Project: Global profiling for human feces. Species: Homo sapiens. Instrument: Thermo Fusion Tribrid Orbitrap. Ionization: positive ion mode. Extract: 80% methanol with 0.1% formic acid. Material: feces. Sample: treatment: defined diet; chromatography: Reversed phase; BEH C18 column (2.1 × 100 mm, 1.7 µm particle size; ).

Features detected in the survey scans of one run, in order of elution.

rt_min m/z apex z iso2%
1.41 163.1232 4.2e5 - -
1.41 277.1760 3.6e5 - -
1.41 304.1504 3.3e5 - -
1.41 207.1129 2.8e5 - -
1.41 302.1237 1.8e5 - -
1.41 232.0817 1.6e5 - -
1.43 318.0974 1.3e6 - -
1.43 134.0967 4.5e5 - -
1.45 133.0320 9.7e5 - -
1.45 330.1548 8.7e5 - -
1.45 204.1020 6.7e5 - -
1.45 254.1136 4.7e5 - -
1.45 151.0425 3.5e5 - -
1.45 317.1708 1.8e5 - -
1.45 271.1653 1.8e5 - -
1.45 165.1024 1.3e5 - -
1.47 210.0761 1.3e6 - -
1.47 197.0921 1.1e6 - -
1.47 142.0976 1.1e6 - -
1.47 169.0973 8.4e5 - -
1.47 181.0973 7.5e5 - -
1.47 158.0925 6.6e5 - -
1.47 179.0816 4.2e5 - -
1.47 315.1659 3.4e5 - -
1.47 254.0660 3.0e5 - -
1.47 168.0293 1.9e5 - -
1.47 169.0861 1.5e5 - -
1.48 246.1449 1.4e6 - -
1.48 260.1606 8.4e5 - -
1.48 174.0915 7.5e5 - -
1.48 232.1292 6.7e5 - -
1.48 318.1660 5.1e5 - -
1.48 310.1285 4.3e5 - -
1.48 348.1766 3.9e5 - -
1.48 259.1653 3.5e5 - -
1.48 292.1405 3.4e5 - -
1.48 312.1443 3.4e5 - -
1.48 300.1191 3.4e5 - -
1.48 266.1388 3.3e5 - -
1.48 273.1082 3.3e5 - -
1.48 248.1282 3.2e5 - -
1.48 327.1551 3.2e5 - -
1.48 299.1714 2.7e5 - -
1.48 157.0609 2.7e5 - -
1.48 330.1660 2.2e5 - -
1.48 282.1450 2.0e5 - -
1.48 157.0497 1.9e5 - -
1.48 296.1493 1.7e5 - -
1.48 199.1443 1.6e5 - -
1.50 159.1493 1.2e6 - -
1.50 202.1438 7.5e5 - -
1.50 204.0657 6.5e5 - -
1.50 180.1364 6.5e5 - -
1.50 147.0442 6.5e5 - -
1.50 119.0494 6.3e5 - -
1.50 143.1181 5.9e5 - -
1.50 156.0657 5.8e5 - -
1.50 252.0868 4.7e5 - -
1.50 256.1656 4.3e5 - -
1.50 233.0922 2.6e5 - -
1.50 151.0868 2.3e5 - -
1.52 276.1079 1.1e6 - -
1.52 176.1071 1.0e6 - -
1.52 226.1187 8.4e5 - -
1.52 258.1449 7.8e5 - -
1.52 200.1212 5.8e5 - -
1.52 162.0915 4.5e5 - -
1.52 282.1337 4.0e5 - -
1.52 382.1499 3.9e5 - -
1.52 236.1031 3.6e5 - -
1.52 139.0868 3.4e5 - -
1.52 171.0653 2.7e5 - -
1.52 166.0977 1.9e5 - -
1.52 311.1238 1.5e5 - -
1.54 241.1548 1.2e6 - -
1.54 224.1282 1.2e6 - -
1.54 129.1025 1.1e6 - -
1.54 218.0813 1.0e6 - -
1.54 156.1384 7.2e5 - -
1.54 276.1231 6.7e5 - -
1.54 284.1242 4.7e5 - -
1.54 148.0758 4.2e5 - -
1.54 329.1708 2.5e5 - -
1.54 233.1132 2.4e5 - -
1.54 324.1442 2.3e5 - -
1.54 308.1129 2.2e5 - -
1.54 294.1336 1.6e5 - -
1.57 198.0398 1.0e6 - -
1.57 222.0762 6.5e5 - -
1.57 146.0272 2.1e5 - -
1.58 183.1129 6.1e5 - -
1.58 206.1177 5.1e5 - -
1.58 147.0653 5.1e5 - -
1.58 267.0977 4.0e5 - -
1.58 187.0578 3.7e5 - -
1.58 165.0759 2.5e5 - -
1.58 317.1707 1.5e5 - -
1.60 270.1336 1.2e6 - -
1.60 294.1185 7.1e5 - -
1.60 156.1133 5.0e5 - -
1.60 259.0748 3.7e5 - -
1.60 213.0759 1.6e5 - -
1.60 246.1126 1.6e5 - -
1.60 155.1180 1.6e5 - -
1.60 283.1653 1.5e5 - -
1.62 274.1075 1.1e6 - -
1.62 159.0766 8.0e5 - -
1.62 218.1176 5.9e5 - -
1.62 218.1388 5.8e5 - -
1.62 350.1446 4.8e5 - -
1.62 332.1451 2.9e5 - -
1.62 270.1449 2.8e5 - -
1.62 255.0976 2.1e5 - -
1.62 315.1187 2.1e5 - -
1.62 140.0820 1.7e5 - -
1.62 253.0708 1.3e5 - -
1.62 244.0816 1.0e5 - -
1.64 261.1810 1.1e6 - -
1.64 180.1364 8.0e5 - -
1.64 240.1343 7.0e5 - -
1.64 202.0863 6.8e5 - -
1.64 265.1219 2.7e5 - -
1.64 194.1394 2.3e5 - -
1.64 99.0556 1.5e5 - -
1.64 133.0320 1.5e5 - -
1.64 168.1133 1.4e5 - -
1.64 322.1286 1.3e5 - -
1.66 225.1234 8.4e5 - -
1.66 288.0867 8.0e5 1 -
1.66 208.1333 6.2e5 - -
1.66 214.1187 4.7e5 - -
1.66 260.0919 4.5e5 - -
1.66 239.1027 4.4e5 - -
1.66 295.1653 4.4e5 - -
1.66 181.1337 4.4e5 - -
1.66 343.1501 3.7e5 - -
1.66 193.1336 3.1e5 - -
1.66 184.1194 1.7e5 - -
1.68 215.1391 1.1e6 - -
1.68 206.0846 9.1e5 - -
1.68 169.0609 5.6e5 - -
1.68 171.0765 4.7e5 - -
1.68 201.0870 3.3e5 - -
1.68 177.0660 1.9e5 - -
1.68 177.1023 1.8e5 - -
1.68 241.0708 1.4e5 - -
1.68 136.0394 1.1e5 - -
1.68 300.1079 1.0e5 - -
1.70 142.0864 1.3e6 1 -
1.70 153.0660 5.0e5 - -
1.70 256.0816 4.6e5 - -
1.70 247.1078 1.9e5 - -
1.70 255.1703 1.6e5 - -
1.70 238.0710 1.5e5 - -
1.72 300.1555 8.6e5 - -
1.72 287.1239 8.5e5 - -
1.72 257.1496 6.4e5 - -
1.72 174.0762 5.8e5 - -
1.72 265.1183 5.8e5 - -
1.72 232.0968 5.6e5 - -
1.72 271.0813 3.1e5 - -
1.72 133.0991 2.8e5 - -
1.72 250.1286 2.0e5 - -
1.72 323.1239 1.9e5 - -
1.72 307.1289 1.8e5 - -
1.72 302.2074 1.8e5 - -
1.72 219.1129 1.6e5 - -
1.72 199.0602 8.9e4 - -
1.74 212.1030 7.8e5 - -
1.74 230.1260 2.4e5 - -
1.76 192.0656 1.1e6 - -
1.76 132.1042 9.2e5 - -
1.76 132.1053 5.1e5 - -
1.76 331.2340 2.2e5 - -
1.76 174.1489 1.4e5 - -
1.78 138.0187 8.2e5 - -
1.78 155.0453 5.9e5 - -
1.78 219.1340 5.4e5 - -
1.78 141.0548 4.9e5 - -
1.78 244.2020 4.6e5 - -
1.78 204.1231 4.4e5 - -
1.78 137.0347 4.1e5 - -
1.78 178.2806 2.4e5 - -
1.78 206.0924 2.3e5 - -
1.78 175.1078 2.1e5 - -
1.78 149.1075 1.8e5 - -
1.78 234.0762 1.6e5 - -
1.78 224.0778 1.5e5 - -
1.78 313.1759 1.3e5 - -
1.78 203.0815 1.0e5 - -
1.80 222.1125 1.2e6 - -
1.80 182.0813 1.0e6 1 -
1.80 302.1824 7.3e5 - -
1.80 150.0551 5.1e5 - -
1.80 226.1187 4.6e5 - -
1.80 236.1282 4.2e5 - -
1.80 147.0918 1.5e5 - -
1.80 335.1602 1.5e5 - -
1.80 218.0813 1.4e5 - -
1.80 188.0707 1.2e5 - -
